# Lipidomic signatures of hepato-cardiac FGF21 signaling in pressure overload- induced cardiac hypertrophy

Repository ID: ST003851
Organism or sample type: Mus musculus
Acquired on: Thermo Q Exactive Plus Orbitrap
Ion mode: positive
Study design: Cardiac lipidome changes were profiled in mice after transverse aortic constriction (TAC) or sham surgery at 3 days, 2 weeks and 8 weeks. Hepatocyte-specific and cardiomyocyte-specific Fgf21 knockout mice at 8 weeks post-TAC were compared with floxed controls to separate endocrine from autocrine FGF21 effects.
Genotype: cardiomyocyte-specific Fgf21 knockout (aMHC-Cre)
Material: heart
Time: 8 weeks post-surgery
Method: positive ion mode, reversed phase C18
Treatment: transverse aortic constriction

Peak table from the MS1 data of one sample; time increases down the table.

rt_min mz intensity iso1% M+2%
16.48 242.150 6.8e5 - -
16.48 152.127 6.4e5 - -
16.51 340.394 7.2e5 - -
16.54 272.197 6.6e5 - -
16.56 152.144 7.5e5 - -
16.65 193.161 6.7e5 - -
16.68 262.203 7.7e5 - -
16.71 265.166 6.6e5 - -
16.74 185.201 6.6e5 - -
16.74 296.244 6.5e5 - -
16.77 305.245 6.9e5 - -
16.77 256.166 6.9e5 - -
16.77 284.197 6.7e5 - -
16.77 157.097 6.4e5 - -
16.80 285.334 7.1e5 - -
16.92 265.166 6.3e5 - -
16.98 162.112 1.5e6 - -
16.98 158.137 6.5e5 - -
16.98 264.182 6.4e5 - -
16.98 270.196 6.3e5 - -
17.07 313.212 6.7e5 - -
17.10 152.144 8.2e5 - -
17.13 255.182 6.2e5 - -
17.16 284.212 7.0e5 - -
17.16 197.184 6.9e5 - -
17.16 308.197 6.6e5 - -
17.16 193.161 6.5e5 - -
17.16 159.121 6.0e5 - -
17.19 396.332 7.0e5 - -
17.27 221.201 7.1e5 - -
17.30 178.108 9.4e5 - -
17.30 224.184 9.4e5 - -
17.30 259.165 8.7e5 - -
17.30 183.157 7.6e5 - -
17.33 270.181 7.9e5 - -
17.33 263.139 6.4e5 - -
17.36 270.197 6.5e5 - -
17.42 257.150 7.6e5 - -
17.48 307.249 7.7e5 - -
17.48 269.150 6.8e5 - -
17.51 280.238 7.6e5 - -
17.54 157.170 7.8e5 - -
17.54 291.237 7.8e5 - -
17.54 284.212 7.8e5 - -
17.54 297.229 7.3e5 - -
17.54 262.203 7.3e5 - -
17.54 266.198 6.3e5 - -
17.57 279.182 7.8e5 - -
17.60 209.176 6.2e5 - -
17.63 173.108 7.9e5 - -
17.66 283.238 1.0e6 - -
17.66 236.140 7.2e5 - -
17.66 197.184 6.1e5 - -
17.81 193.097 7.9e5 - -
17.81 163.087 7.7e5 - -
17.81 205.161 6.4e5 - -
17.84 272.176 7.5e5 - -
17.87 152.144 7.5e5 - -
17.87 193.161 7.3e5 - -
17.93 269.197 9.4e5 - -
17.93 285.217 7.2e5 - -
17.95 279.170 1.2e6 - -
17.95 256.166 6.8e5 - -
17.98 159.113 7.2e5 - -
17.98 308.197 6.9e5 - -
18.01 203.118 1.0e6 - -
18.01 236.195 7.3e5 - -
18.01 333.284 6.5e5 - -
18.04 183.157 7.5e5 - -
18.04 168.122 6.9e5 - -
18.04 228.134 6.5e5 - -
18.04 202.180 6.4e5 - -
18.07 348.295 7.6e5 - -
18.16 157.170 7.4e5 - -
18.16 270.181 6.4e5 - -
18.19 221.201 7.6e5 - -
18.19 284.212 7.4e5 - -
18.19 197.184 6.3e5 - -
18.22 222.168 1.3e6 - -
18.22 335.292 6.9e5 - -
18.25 261.123 1.3e6 - -
18.28 224.187 6.4e5 - -
18.31 251.139 1.2e6 - -
18.31 793.573 8.3e5 - -
18.31 242.150 7.2e5 - -
18.31 198.113 6.7e5 - -
18.43 284.197 7.8e5 - -
18.43 193.153 7.1e5 - -
18.46 168.121 6.5e5 - -
18.49 310.212 8.6e5 - -
18.49 187.123 8.4e5 - -
18.49 482.405 8.2e5 - -
18.49 193.097 8.1e5 - -
18.49 558.403 7.9e5 - -
18.49 152.144 7.6e5 - -
18.49 189.102 6.5e5 - -
18.52 307.202 1.1e6 - -
18.52 173.108 8.1e5 - -
18.55 749.546 1.1e6 - -
18.55 321.254 1.0e6 - -
18.58 396.332 1.2e6 - -
18.58 176.071 1.1e6 - -
18.58 202.108 7.5e5 - -
18.63 293.217 1.5e6 - -
18.63 280.221 8.3e5 - -
18.63 308.197 8.2e5 - -
18.63 256.166 6.9e5 - -
18.66 836.595 1.4e6 - -
18.66 281.222 1.1e6 - -
18.66 237.124 9.8e5 - -
18.66 170.137 8.9e5 - -
18.66 154.142 8.3e5 - -
18.66 348.295 7.9e5 - -
18.66 272.176 7.2e5 - -
18.69 162.112 1.5e6 - -
18.69 180.102 1.2e6 - -
18.69 213.168 9.7e5 - -
18.69 178.086 8.6e5 - -
18.69 529.368 8.5e5 - -
18.69 291.237 7.2e5 - -
18.69 322.224 6.8e5 - -
18.72 163.131 1.4e6 - -
18.72 242.211 1.4e6 - -
18.72 154.086 1.2e6 - -
18.72 313.212 8.2e5 - -
18.72 264.215 7.6e5 - -
18.72 236.140 7.3e5 - -
18.75 163.087 8.1e5 - -
18.78 168.102 1.1e6 - -
18.81 571.415 1.1e6 - -
18.81 183.121 9.3e5 - -
18.81 208.170 9.0e5 - -
18.81 299.197 6.4e5 - -
18.84 160.076 1.4e6 - -
18.84 150.092 1.3e6 - -
18.84 283.165 1.3e6 - -
18.84 205.153 1.3e6 - -
18.84 283.202 1.2e6 - -
18.84 338.342 1.0e6 - -
18.84 617.467 9.9e5 - -
18.84 253.210 9.4e5 - -
18.84 188.165 8.4e5 - -
18.87 346.297 1.1e6 - -
18.87 277.155 1.1e6 - -
18.87 293.186 1.0e6 - -
18.87 245.194 9.6e5 - -
18.87 233.129 7.9e5 - -
18.90 216.160 1.5e6 - -
18.90 281.186 1.5e6 - -
18.90 319.261 1.2e6 - -
18.90 317.245 1.1e6 - -
18.90 162.092 1.1e6 - -
18.90 160.097 8.2e5 - -
18.93 151.087 1.3e6 - -
18.93 271.165 1.2e6 - -
18.93 186.128 1.0e6 - -
18.93 272.197 1.0e6 - -
18.93 220.133 9.5e5 - -
18.96 291.207 1.5e6 - -
18.96 265.155 1.4e6 - -
18.96 190.159 1.3e6 - -
18.96 159.113 1.0e6 - -
18.96 200.184 1.0e6 - -
18.99 319.249 1.5e6 - -
18.99 225.123 1.5e6 - -
18.99 157.097 1.5e6 - -
18.99 361.308 1.5e6 - -
18.99 269.222 1.5e6 - -
18.99 248.187 1.4e6 - -
18.99 275.175 1.4e6 - -
18.99 276.171 1.2e6 - -
18.99 335.244 1.2e6 - -
18.99 294.181 1.2e6 - -
18.99 293.197 1.2e6 - -
18.99 208.153 1.2e6 - -
18.99 316.202 1.1e6 - -
18.99 220.189 1.1e6 - -
18.99 256.166 1.1e6 - -
19.01 265.166 1.5e6 - -
19.01 180.113 1.5e6 - -
19.01 282.217 1.4e6 - -
19.01 320.281 1.3e6 - -
19.01 207.113 1.2e6 - -
19.01 224.184 1.2e6 - -
19.01 315.254 1.2e6 - -
19.01 310.213 1.2e6 - -
19.01 307.213 1.1e6 - -
19.01 305.197 1.1e6 - -
19.01 305.245 1.1e6 - -
19.01 286.191 1.0e6 - -
19.04 297.229 1.5e6 - -
19.04 245.176 1.1e6 - -
19.04 213.124 1.0e6 - -
19.04 306.254 9.8e5 - -
19.46 233.129 4.0e5 - -
19.49 262.199 3.4e5 - -
19.53 228.178 5.0e5 - -
19.65 285.236 3.6e5 - -
19.71 158.137 3.6e5 - -
19.75 396.332 4.1e5 - -
19.87 238.107 4.3e5 - -
